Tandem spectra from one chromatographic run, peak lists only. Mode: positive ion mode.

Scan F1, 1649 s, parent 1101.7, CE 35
339.2,70; 357.4,17; 372.3,25;
391.3,36; 485.3,184; 486.2,85;
504.3,45; 514.3,43; 598.2,49;
607.3,105; 619.5,25; 632.2,32;
637.4,22; 647.3,256; 665.3,999;
730.4,17; 745.5,39; 859.4,26;
873.3,24; 875.4,19; 891.4,52;
892.3,50; 970.5,60; 988.4,50;
1042.9,22; 1043.6,147; 1073.3,46;
1083.5,317

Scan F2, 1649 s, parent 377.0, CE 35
308.0,320; 309.0,999

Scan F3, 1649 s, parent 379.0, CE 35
310.0,337; 311.0,999

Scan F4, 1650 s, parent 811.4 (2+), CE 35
308.3,26; 456.3,26; 538.3,19;
657.6,18; 665.8,65; 666.6,87;
680.1,463; 681.0,96; 722.4,84;
723.1,83; 727.8,49; 736.6,999;
737.5,236; 787.8,91; 788.5,169;
792.7,47; 793.6,60; 794.5,18;
801.8,80; 994.5,39; 995.6,29;
1065.5,71; 1066.5,38; 1164.6,146;
1165.5,121; 1166.6,34; 1221.6,70;
1222.5,48

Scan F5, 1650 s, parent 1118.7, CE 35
1093.9,999

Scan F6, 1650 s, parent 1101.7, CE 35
339.2,52; 357.3,15; 367.1,15;
372.2,25; 391.2,35; 485.3,172;
486.3,78; 504.2,44; 514.3,19;
536.3,17; 598.2,23; 607.3,113;
632.4,39; 647.3,358; 664.8,57;
665.4,999; 730.4,20; 745.3,20;
834.4,36; 873.4,16; 875.3,15;
891.4,65; 892.4,79; 970.3,75;
988.3,31; 1043.4,197; 1073.7,27;
1083.6,255

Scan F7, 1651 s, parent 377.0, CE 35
308.0,387; 309.0,999

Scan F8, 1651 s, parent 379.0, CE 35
310.0,302; 311.0,999

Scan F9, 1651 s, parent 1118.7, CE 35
402.3,999; 665.6,763; 768.8,666;
846.5,407; 883.1,715; 1080.0,553;
1098.7,358

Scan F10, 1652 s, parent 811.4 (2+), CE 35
308.3,25; 456.3,21; 538.2,19;
665.8,33; 666.5,115; 680.2,465;
681.1,105; 722.5,45; 723.1,93;
727.7,41; 728.6,28; 736.7,999;
737.4,205; 780.4,22; 788.0,79;
788.6,157; 793.7,83; 801.7,33;
802.6,21; 994.5,38; 995.4,21;
1065.4,46; 1066.6,43; 1164.5,125;
1165.5,153; 1166.5,50; 1221.6,44;
1222.6,59

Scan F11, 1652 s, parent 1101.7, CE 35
339.2,34; 357.2,19; 372.2,25;
391.3,45; 485.3,188; 486.3,93;
504.3,36; 514.2,38; 536.2,34;
598.5,22; 607.3,95; 619.4,14;
632.3,35; 647.3,274; 665.3,999;
745.3,27; 746.2,15; 834.1,21;
857.3,14; 874.4,15; 891.3,50;
892.3,50; 922.4,15; 970.5,62;
988.6,46; 1043.5,137; 1073.4,22;
1083.6,224

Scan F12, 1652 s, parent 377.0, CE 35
308.0,299; 309.1,999

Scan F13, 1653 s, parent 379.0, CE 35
309.9,312; 310.9,999

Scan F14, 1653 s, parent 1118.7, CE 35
449.9,249; 648.6,275; 650.1,599;
1060.8,273; 1077.4,999; 1091.6,151

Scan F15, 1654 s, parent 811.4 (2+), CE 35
308.3,33; 456.2,21; 538.3,19;
665.8,61; 666.5,94; 679.8,209;
680.6,328; 722.7,111; 723.5,32;
727.7,55; 736.6,999; 737.5,184;
788.1,160; 789.0,48; 792.9,19;
793.5,77; 794.4,25; 801.7,43;
994.5,48; 995.6,23; 1065.6,73;
1066.6,44; 1164.6,138; 1165.6,99;
1166.6,32; 1221.6,55; 1222.6,35;
1223.6,18

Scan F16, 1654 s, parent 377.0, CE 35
308.0,283; 309.0,999

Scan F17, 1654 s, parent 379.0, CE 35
310.1,439; 311.0,999

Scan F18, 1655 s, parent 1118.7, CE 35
649.4,999; 892.4,309; 1100.7,675

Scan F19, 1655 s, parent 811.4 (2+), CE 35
308.3,25; 666.2,120; 667.0,42;
680.1,506; 681.0,83; 722.3,73;
723.0,94; 727.6,31; 728.4,32;
736.6,999; 737.6,170; 788.1,179;
789.0,67; 792.7,23; 793.6,63;
794.4,21; 801.6,52; 802.3,34;
994.4,38; 995.5,27; 1065.5,60;
1066.6,37; 1164.6,148; 1165.6,142;
1166.6,46; 1221.7,69; 1222.6,51;
1223.6,21

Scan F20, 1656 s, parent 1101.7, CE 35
339.2,77; 357.3,18; 372.2,21;
391.3,32; 422.3,20; 485.2,158;
486.3,95; 504.4,41; 514.2,37;
536.0,31; 598.4,19; 607.3,117;
632.4,38; 646.6,18; 647.3,292;
665.3,999; 745.5,30; 833.6,15;
834.4,13; 859.5,33; 874.8,14;
891.4,42; 892.4,56; 970.4,45;
988.5,40; 1043.3,237; 1073.9,11;
1083.6,294

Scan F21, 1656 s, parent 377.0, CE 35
308.0,296; 309.0,999

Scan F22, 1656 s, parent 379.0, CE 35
310.0,299; 311.0,999

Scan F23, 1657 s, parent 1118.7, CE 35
440.2,246; 484.5,999; 961.4,564

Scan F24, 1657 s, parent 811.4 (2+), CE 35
308.3,24; 439.3,19; 456.2,20;
538.4,17; 666.2,108; 667.0,16;
680.1,487; 681.0,80; 722.7,112;
727.6,38; 728.5,26; 736.6,999;
737.5,193; 788.1,179; 789.0,26;
792.8,29; 793.5,94; 794.6,17;
801.7,51; 994.4,32; 995.4,20;
1065.4,65; 1066.4,45; 1164.5,166;
1165.6,113; 1166.5,37; 1221.6,65;
1222.6,44

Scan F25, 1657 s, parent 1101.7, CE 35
339.2,52; 357.4,22; 372.3,11;
391.2,34; 422.2,18; 485.3,201;
486.3,86; 504.3,42; 514.2,31;
598.3,37; 607.4,88; 632.3,48;
637.2,17; 647.3,312; 665.3,999;
745.3,31; 817.4,13; 834.6,13;
859.4,18; 873.8,11; 874.7,12;
891.3,79; 892.4,77; 970.3,48;
988.5,41; 1043.5,183; 1073.6,33;
1083.6,368

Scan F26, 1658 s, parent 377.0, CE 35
308.0,291; 309.0,999

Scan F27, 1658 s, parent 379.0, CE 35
310.0,300; 311.0,999

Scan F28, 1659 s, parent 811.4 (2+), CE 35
308.2,37; 538.3,30; 555.3,24;
665.8,106; 666.5,118; 680.1,613;
680.9,138; 681.6,22; 722.4,67;
723.1,100; 727.7,32; 728.5,37;
736.3,538; 737.0,999; 738.0,46;
788.2,218; 789.0,82; 793.5,105;
801.8,67; 994.4,44; 995.6,34;
1065.5,81; 1066.5,63; 1164.5,164;
1165.5,174; 1166.6,37; 1221.6,76;
1222.6,64

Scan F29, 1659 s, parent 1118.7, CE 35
372.4,514; 665.4,413; 681.3,61;
715.2,221; 1040.4,181; 1097.9,999;
1100.8,693

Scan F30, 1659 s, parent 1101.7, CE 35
339.2,56; 372.2,16; 391.2,17;
485.3,162; 486.3,66; 504.2,40;
514.3,21; 536.3,13; 598.4,31;
607.2,89; 632.2,30; 647.3,262;
665.3,999; 745.4,28; 778.2,18;
833.4,15; 834.5,18; 859.4,17;
874.0,27; 875.6,15; 891.5,100;
892.5,32; 970.5,51; 988.5,50;
1043.3,189; 1073.5,18; 1082.9,49;
1083.7,206

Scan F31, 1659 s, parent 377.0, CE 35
308.0,329; 309.0,999

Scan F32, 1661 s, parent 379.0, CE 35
310.0,300; 311.0,999

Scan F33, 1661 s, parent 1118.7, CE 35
877.5,712; 889.5,697; 1040.8,999;
1090.8,337; 1103.7,297

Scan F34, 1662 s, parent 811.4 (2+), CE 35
308.2,23; 456.3,22; 538.3,20;
666.2,149; 666.9,42; 680.2,500;
681.0,129; 722.6,69; 723.2,104;
727.8,23; 728.5,42; 736.7,999;
737.6,196; 788.3,181; 789.0,73;
793.3,59; 794.1,89; 801.7,65;
802.4,27; 995.5,35; 1065.5,67;
1066.4,51; 1164.6,158; 1165.6,142;
1166.7,46; 1221.6,47; 1222.6,73;
1223.5,22

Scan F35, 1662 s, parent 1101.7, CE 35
339.2,63; 357.3,27; 372.1,17;
391.3,35; 485.3,178; 486.3,83;
504.2,41; 514.3,23; 535.3,15;
536.2,23; 598.3,32; 607.2,90;
632.3,29; 637.3,24; 647.4,301;
665.2,999; 712.5,18; 745.3,41;
859.6,13; 873.6,20; 874.8,15;
891.5,73; 892.5,51; 970.5,47;
988.5,57; 1043.4,160; 1073.6,38;
1083.6,251

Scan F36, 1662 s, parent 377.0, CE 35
308.0,320; 309.1,999

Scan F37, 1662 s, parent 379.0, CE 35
310.0,299; 311.0,999

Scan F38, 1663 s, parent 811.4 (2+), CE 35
308.2,23; 439.4,20; 456.3,21;
555.2,20; 666.1,160; 667.0,61;
680.1,478; 680.8,142; 681.6,33;
722.7,143; 723.5,47; 728.0,46;
736.6,999; 737.5,262; 788.3,233;
789.0,52; 793.2,55; 793.9,40;
801.7,32; 994.3,22; 995.4,34;
1065.5,73; 1066.5,65; 1164.6,158;
1165.6,155; 1166.5,44; 1221.6,61;
1222.6,72

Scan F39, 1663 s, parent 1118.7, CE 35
681.6,386; 870.2,403; 1000.8,999;
1016.1,228; 1109.7,501

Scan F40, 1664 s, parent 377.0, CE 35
308.0,291; 309.0,999

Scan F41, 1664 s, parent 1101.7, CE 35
339.3,44; 391.2,22; 485.3,186;
486.3,102; 504.3,45; 514.3,20;
536.3,26; 598.4,52; 607.2,105;
619.4,19; 632.3,27; 637.4,21;
647.3,292; 665.3,999; 730.5,18;
745.3,31; 833.5,18; 859.3,18;
873.6,30; 875.5,15; 891.5,61;
892.4,65; 970.5,58; 988.4,39;
1043.5,195; 1073.6,28; 1083.1,42;
1083.7,264

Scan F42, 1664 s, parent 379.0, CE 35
310.0,349; 311.0,999

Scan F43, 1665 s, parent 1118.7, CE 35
370.1,485; 438.5,703; 664.5,128;
765.0,362; 795.4,220; 810.9,712;
863.7,788; 1056.4,354; 1074.4,335;
1082.7,999

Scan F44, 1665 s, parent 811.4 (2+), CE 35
308.2,24; 456.2,19; 666.1,119;
667.0,33; 679.8,216; 680.5,337;
681.5,18; 722.8,145; 727.7,36;
728.4,29; 736.6,999; 737.4,180;
788.1,188; 789.1,57; 792.7,21;
793.6,67; 801.7,44; 802.4,16;
994.4,34; 995.5,30; 1065.4,57;
1066.5,49; 1164.5,141; 1165.5,113;
1166.6,33; 1221.7,58; 1222.6,48;
1223.6,15

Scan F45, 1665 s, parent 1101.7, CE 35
339.1,58; 357.3,29; 372.2,21;
391.3,37; 456.1,16; 485.2,181;
486.1,71; 504.3,53; 514.3,31;
536.1,29; 598.2,31; 607.2,124;
619.4,16; 632.2,21; 647.2,275;
665.3,999; 730.3,19; 745.2,41;
833.4,20; 834.5,26; 875.3,18;
891.4,60; 892.4,52; 970.6,41;
988.5,34; 1043.4,194; 1073.6,47;
1083.5,288

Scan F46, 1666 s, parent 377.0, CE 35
308.0,311; 309.0,999

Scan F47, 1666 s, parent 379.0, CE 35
310.0,322; 310.9,999

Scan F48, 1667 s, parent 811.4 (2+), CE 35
456.2,22; 666.1,114; 667.0,21;
671.5,24; 679.9,190; 680.5,383;
722.4,31; 723.1,133; 728.1,46;
736.7,999; 737.4,227; 738.0,34;
788.2,133; 789.0,60; 793.5,106;
794.4,22; 801.8,36; 994.4,47;
995.4,42; 1065.5,52; 1066.4,64;
1067.5,21; 1164.6,96; 1165.5,137;
1166.7,47; 1221.6,44; 1222.5,75;
1223.6,33

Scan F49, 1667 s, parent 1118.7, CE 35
767.6,999; 1091.2,649; 1118.6,708

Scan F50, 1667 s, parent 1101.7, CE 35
339.2,24; 357.2,19; 372.2,24;
391.2,21; 485.2,177; 486.2,88;
504.2,42; 514.3,22; 536.4,30;
598.5,17; 607.3,101; 619.5,12;
632.2,46; 637.2,13; 647.4,219;
665.3,999; 745.3,33; 833.4,14;
834.3,21; 873.5,20; 874.5,18;
891.5,59; 892.5,59; 970.4,54;
988.5,28; 1043.4,148; 1073.4,26;
1083.5,298

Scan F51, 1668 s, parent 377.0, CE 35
308.0,324; 309.0,999

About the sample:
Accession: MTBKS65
